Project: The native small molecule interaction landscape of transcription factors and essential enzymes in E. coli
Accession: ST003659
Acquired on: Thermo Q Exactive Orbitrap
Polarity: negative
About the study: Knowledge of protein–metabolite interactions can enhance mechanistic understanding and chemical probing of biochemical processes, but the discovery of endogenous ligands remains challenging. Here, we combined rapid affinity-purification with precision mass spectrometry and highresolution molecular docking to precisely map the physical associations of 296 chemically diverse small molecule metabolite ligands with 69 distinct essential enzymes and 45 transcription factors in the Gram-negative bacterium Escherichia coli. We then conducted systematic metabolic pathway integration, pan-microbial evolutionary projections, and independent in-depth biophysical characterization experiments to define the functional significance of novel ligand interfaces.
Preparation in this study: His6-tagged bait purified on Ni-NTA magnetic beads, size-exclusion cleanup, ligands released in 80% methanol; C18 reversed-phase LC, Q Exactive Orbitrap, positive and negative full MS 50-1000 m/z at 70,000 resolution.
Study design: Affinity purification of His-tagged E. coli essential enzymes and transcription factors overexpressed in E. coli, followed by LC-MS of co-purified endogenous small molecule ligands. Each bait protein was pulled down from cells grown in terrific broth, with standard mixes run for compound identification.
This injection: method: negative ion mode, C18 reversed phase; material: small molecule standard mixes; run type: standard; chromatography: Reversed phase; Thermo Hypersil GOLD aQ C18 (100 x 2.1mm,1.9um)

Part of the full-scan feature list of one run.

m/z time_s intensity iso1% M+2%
456.905 187 4.6e4 - -
366.959 187 4.4e4 - -
187.097 187 3.9e4 - -
224.984 187 3.6e4 - -
484.803 187 3.4e4 - -
396.839 187 3.1e4 - -
518.825 187 3.0e4 - -
556.806 187 2.9e4 - -
411.854 187 2.9e4 - -
432.919 187 2.8e4 - -
244.970 187 2.2e4 - -
227.128 188 3.3e4 - -
321.098 188 2.5e4 - -
777.240 189 7.8e4 - -
165.040 189 7.4e4 - -
441.093 189 3.6e4 - -
240.961 189 3.3e4 - -
296.893 189 2.0e4 - -
367.115 190 4.5e4 - -
311.974 191 6.5e4 - -
282.948 191 6.4e4 - -
218.986 191 3.2e4 - -
282.913 191 2.3e4 - -
338.886 192 1.0e5 - -
526.778 192 4.5e4 - -
393.901 192 2.9e4 - -
243.123 192 2.8e4 - -
198.939 192 2.5e4 - -
534.857 192 2.1e4 - -
594.809 193 2.7e4 - -
241.072 194 6.3e4 - -
150.953 194 2.0e4 - -
473.120 195 8.8e4 - -
268.061 195 4.1e4 - -
167.051 195 3.6e4 - -
388.868 195 3.3e4 - -
308.096 195 3.2e4 - -
208.945 195 3.1e4 - -
418.860 195 2.3e4 - -
224.974 195 2.1e4 - -
227.071 196 1.0e5 - -
214.050 196 8.5e4 - -
448.818 196 6.4e4 - -
332.894 196 3.5e4 - -
552.778 196 3.4e4 - -
453.140 196 3.4e4 - -
512.798 196 2.8e4 - -
427.848 196 2.6e4 - -
370.876 196 2.4e4 - -
293.139 197 7.6e4 - -
465.092 197 3.5e4 - -
779.103 198 1.2e5 - -
431.024 198 1.2e5 - -
763.125 198 1.1e5 - -
339.163 198 8.7e4 - -
333.102 198 5.5e4 - -
281.121 198 4.2e4 - -
316.192 198 4.1e4 - -
350.935 198 4.1e4 - -
521.082 198 4.0e4 - -
213.604 198 3.7e4 - -
232.994 198 2.9e4 - -
384.874 198 2.4e4 - -
277.023 198 2.1e4 - -
248.971 199 6.3e4 - -
441.107 199 2.9e4 - -
199.170 199 2.8e4 - -
250.961 199 2.7e4 - -
277.267 199 2.7e4 - -
479.108 199 2.6e4 - -
249.153 200 4.3e4 - -
191.008 200 2.5e4 - -
179.034 200 2.5e4 - -
482.805 201 3.8e4 - -
345.132 201 2.8e4 - -
606.827 201 2.6e4 - -
236.084 202 7.4e4 - -
170.067 202 6.9e4 - -
335.911 202 6.6e4 - -
477.814 202 3.5e4 - -
283.929 202 3.3e4 - -
308.961 202 2.9e4 - -
313.166 203 3.2e4 - -
324.907 204 5.5e4 - -
464.795 204 5.3e4 - -
159.117 204 3.5e4 - -
546.820 204 3.2e4 - -
343.175 204 3.1e4 - -
166.923 204 2.7e4 - -
523.886 205 7.3e4 - -
241.144 205 5.7e4 - -
416.863 205 5.3e4 - -
205.123 205 4.1e4 - -
424.854 205 2.9e4 - -
482.824 205 2.8e4 - -
554.793 205 2.6e4 - -
424.836 206 6.3e4 - -
512.798 206 2.7e4 - -
422.839 207 1.0e5 - -
342.146 207 4.0e4 - -
411.156 207 3.9e4 - -
187.133 207 3.5e4 - -
504.808 207 3.3e4 - -
344.893 207 3.0e4 - -
307.087 207 2.9e4 - -
271.155 207 2.8e4 - -
484.804 207 2.8e4 - -
201.112 208 5.9e4 - -
283.155 208 3.7e4 - -
333.948 209 2.8e4 - -
316.898 209 2.5e4 - -
341.196 209 2.3e4 - -
280.932 210 3.7e4 - -
524.783 210 3.1e4 - -
288.917 210 2.8e4 - -
195.068 211 8.4e4 - -
282.077 212 7.3e4 - -
373.186 212 5.0e4 - -
345.132 212 2.7e4 - -
192.970 213 1.0e5 - -
237.066 213 8.1e4 - -
228.160 213 7.7e4 - -
562.853 213 3.0e4 - -
278.907 213 2.7e4 - -
406.861 214 1.0e5 - -
447.223 214 4.0e4 - -
606.827 214 3.6e4 - -
268.949 214 2.9e4 - -
527.155 215 1.0e5 - -
384.855 215 4.1e4 - -
266.890 215 4.0e4 - -
464.849 216 1.1e5 - -
340.884 216 9.1e4 - -
249.927 216 7.8e4 - -
253.082 216 6.8e4 - -
530.972 216 4.7e4 - -
252.937 216 4.6e4 - -
308.949 216 3.9e4 - -
344.911 216 3.5e4 - -
407.880 216 3.5e4 - -
466.811 216 3.4e4 - -
379.886 216 3.0e4 - -
236.923 217 1.1e5 - -
436.854 217 1.0e5 - -
306.951 217 1.0e5 - -
249.067 217 4.6e4 - -
352.901 218 9.6e4 - -
492.790 218 7.1e4 - -
562.798 218 6.7e4 - -
338.902 218 6.0e4 - -
548.836 218 6.0e4 - -
480.861 218 5.8e4 - -
431.228 218 4.8e4 - -
448.871 218 4.5e4 - -
498.783 218 4.0e4 - -
224.974 218 3.9e4 - -
329.160 218 3.6e4 - -
460.836 219 1.1e5 - -
346.092 219 8.8e4 - -
164.953 219 8.2e4 - -
308.092 219 7.9e4 - -
452.831 219 7.6e4 - -
294.933 219 6.3e4 - -
534.802 219 6.1e4 - -
278.956 219 5.9e4 - -
393.900 219 5.6e4 - -
466.881 219 5.6e4 - -
379.899 219 5.2e4 - -
407.894 219 5.1e4 - -
292.971 219 4.8e4 - -
508.805 219 4.8e4 - -
321.931 219 4.8e4 - -
392.882 219 4.1e4 - -
520.823 220 7.7e4 - -
434.856 220 7.7e4 - -
314.066 220 7.0e4 - -
510.800 220 6.5e4 - -
319.933 220 6.4e4 - -
200.988 220 6.4e4 - -
248.940 220 5.8e4 - -
494.823 220 5.2e4 - -
356.897 220 4.3e4 - -
536.853 220 3.9e4 - -
554.827 220 3.5e4 - -
309.152 221 1.2e5 - -
177.074 221 9.7e4 - -
509.085 221 8.8e4 - -
408.876 221 8.0e4 - -
168.962 221 7.7e4 - -
429.109 221 6.3e4 - -
217.143 221 4.9e4 - -
415.233 221 4.9e4 - -
323.138 221 4.8e4 - -
339.919 221 4.7e4 - -
504.845 221 4.4e4 - -
367.882 221 4.2e4 - -
388.903 221 3.7e4 - -
304.952 222 1.2e5 - -
483.088 222 9.3e4 - -
455.093 222 8.9e4 - -
467.111 222 8.0e4 - -
564.813 222 7.3e4 - -
488.831 222 7.2e4 - -
522.819 222 6.3e4 - -
238.609 222 6.2e4 - -
478.811 222 6.1e4 - -
536.817 222 5.9e4 - -
280.932 222 5.7e4 - -
478.844 222 5.6e4 - -
255.160 222 5.0e4 - -
461.836 222 4.5e4 - -
342.896 222 4.0e4 - -
392.913 222 3.8e4 - -
378.865 222 3.8e4 - -
322.927 223 1.2e5 - -
490.846 223 1.1e5 - -
318.097 223 1.1e5 - -
250.938 223 9.3e4 - -
364.847 223 8.0e4 - -
428.846 223 6.7e4 - -
466.846 223 6.4e4 - -
576.832 223 6.2e4 - -
453.095 223 6.0e4 - -
285.170 223 5.4e4 - -
339.115 223 4.4e4 - -
400.852 223 4.1e4 - -
325.202 223 4.0e4 - -
222.944 223 3.9e4 - -
450.833 224 1.1e5 - -
606.770 224 8.7e4 - -
233.947 224 7.5e4 - -
395.876 224 7.5e4 - -
420.877 224 7.4e4 - -
276.934 224 6.8e4 - -
506.841 224 5.7e4 - -
538.796 224 5.5e4 - -
344.893 224 5.1e4 - -
470.820 224 5.1e4 - -
450.869 224 4.6e4 - -
439.850 224 4.5e4 - -
266.916 225 9.7e4 - -
506.806 225 9.7e4 - -
550.834 225 9.6e4 - -
350.903 225 9.1e4 - -
206.985 225 8.5e4 - -
360.889 225 7.9e4 - -
196.979 225 7.9e4 - -
408.859 225 7.5e4 - -
390.882 225 7.5e4 - -
494.842 225 7.2e4 - -
538.815 225 6.6e4 - -
412.869 225 5.9e4 - -
564.796 225 5.8e4 - -
293.914 225 5.6e4 - -
320.966 225 5.4e4 - -
298.941 225 5.1e4 - -
327.144 225 4.5e4 - -
580.827 225 4.3e4 - -
236.932 225 4.0e4 - -
398.852 225 3.6e4 - -
526.777 226 8.5e4 - -
219.003 226 7.5e4 - -
192.947 226 6.7e4 - -
199.133 226 6.4e4 - -
162.954 226 5.3e4 - -
478.864 226 5.1e4 - -
446.872 226 4.8e4 - -
584.800 226 4.5e4 - -
233.983 226 4.1e4 - -
402.884 227 1.0e5 - -
203.070 227 7.8e4 - -
352.883 227 6.0e4 - -
215.128 227 5.6e4 - -
536.801 227 4.8e4 - -
412.850 227 4.6e4 - -
466.810 227 4.5e4 - -
420.909 227 4.5e4 - -
494.806 228 6.5e4 - -
522.838 228 5.6e4 - -
554.827 228 4.9e4 - -
201.148 228 4.5e4 - -
506.860 229 5.8e4 - -
252.901 229 5.7e4 - -
536.853 229 4.6e4 - -
492.827 229 4.0e4 - -
552.796 229 3.6e4 - -
290.973 229 3.2e4 - -
225.149 230 9.0e4 - -
321.174 230 8.9e4 - -
326.128 230 6.1e4 - -
238.937 230 4.4e4 - -
370.890 230 3.6e4 - -
252.917 231 9.0e4 - -
266.951 231 6.9e4 - -
357.191 231 5.3e4 - -
299.095 231 4.5e4 - -
410.931 231 4.4e4 - -
382.875 231 4.1e4 - -
283.929 231 3.3e4 - -
321.101 231 3.1e4 - -
401.164 232 1.2e5 - -
301.180 232 1.1e5 - -
341.175 232 1.0e5 - -
405.228 232 7.1e4 - -
389.214 232 7.0e4 - -
271.191 232 6.0e4 - -
403.197 232 5.2e4 - -
207.011 232 4.7e4 - -
325.201 233 4.0e4 - -
317.160 233 3.6e4 - -
221.081 234 4.2e4 - -
441.127 235 5.2e4 - -
215.092 235 4.3e4 - -
426.848 236 8.3e4 - -
353.200 237 9.0e4 - -
427.146 237 5.4e4 - -
288.917 237 3.1e4 - -
480.826 238 8.6e4 - -
284.925 238 5.2e4 - -
227.201 238 4.4e4 - -
397.225 239 6.2e4 - -
281.175 239 4.3e4 - -
269.175 240 8.6e4 - -
566.811 240 8.6e4 - -
382.894 240 7.1e4 - -
580.791 240 6.5e4 - -
183.011 240 5.0e4 - -
302.953 240 4.9e4 - -
431.228 240 4.2e4 - -
361.166 240 4.0e4 - -
248.941 240 3.6e4 - -
215.165 241 9.5e4 - -
476.866 241 9.3e4 - -
337.184 241 8.8e4 - -
323.189 241 7.7e4 - -
452.849 241 6.9e4 - -
450.887 241 6.0e4 - -
422.892 241 5.5e4 - -
336.943 241 5.0e4 - -
320.966 241 4.2e4 - -
185.517 242 1.1e5 - -
224.027 242 1.1e5 - -
407.158 242 8.9e4 - -
409.157 242 7.4e4 - -
441.162 242 6.1e4 - -
534.819 242 5.6e4 - -
421.226 242 5.5e4 - -
316.191 243 9.9e4 - -
320.057 243 9.3e4 - -
507.085 243 8.7e4 - -
578.776 243 7.5e4 - -
177.091 243 7.2e4 - -
366.897 243 7.0e4 - -
313.202 243 6.8e4 - -
364.938 243 5.6e4 - -
215.092 243 5.2e4 - -
466.810 243 4.8e4 - -
243.160 244 9.8e4 - -
455.142 244 9.6e4 - -
491.108 244 9.2e4 - -
263.943 244 6.7e4 - -
367.215 244 5.8e4 - -
363.148 244 5.6e4 - -
386.906 245 5.5e4 - -
315.144 245 5.4e4 - -
263.129 246 1.0e5 - -
273.066 246 1.0e5 - -
440.864 246 6.5e4 - -
316.970 246 4.7e4 - -
217.969 246 3.9e4 - -
283.061 247 9.8e4 - -
277.022 247 5.9e4 - -
229.144 247 5.8e4 - -
239.067 248 8.4e4 - -
229.180 248 8.1e4 - -
233.983 248 4.8e4 - -
530.879 248 4.2e4 - -
436.872 249 1.1e5 - -
416.899 249 8.2e4 - -
269.175 249 5.6e4 - -
357.191 249 4.5e4 - -
548.818 250 7.9e4 - -
337.205 250 6.7e4 - -
431.880 250 5.8e4 - -
399.155 251 6.1e4 - -
287.222 251 5.8e4 - -
430.892 251 4.5e4 - -
230.967 251 4.3e4 - -
307.193 252 7.3e4 - -
410.870 252 7.2e4 - -
469.157 252 5.7e4 - -
310.960 252 4.9e4 - -
297.207 253 8.1e4 - -
333.948 253 4.5e4 - -
285.087 254 4.8e4 - -
448.854 255 7.6e4 - -
353.215 255 5.6e4 - -
381.230 255 4.8e4 - -
331.022 256 9.5e4 - -
691.019 256 6.9e4 - -
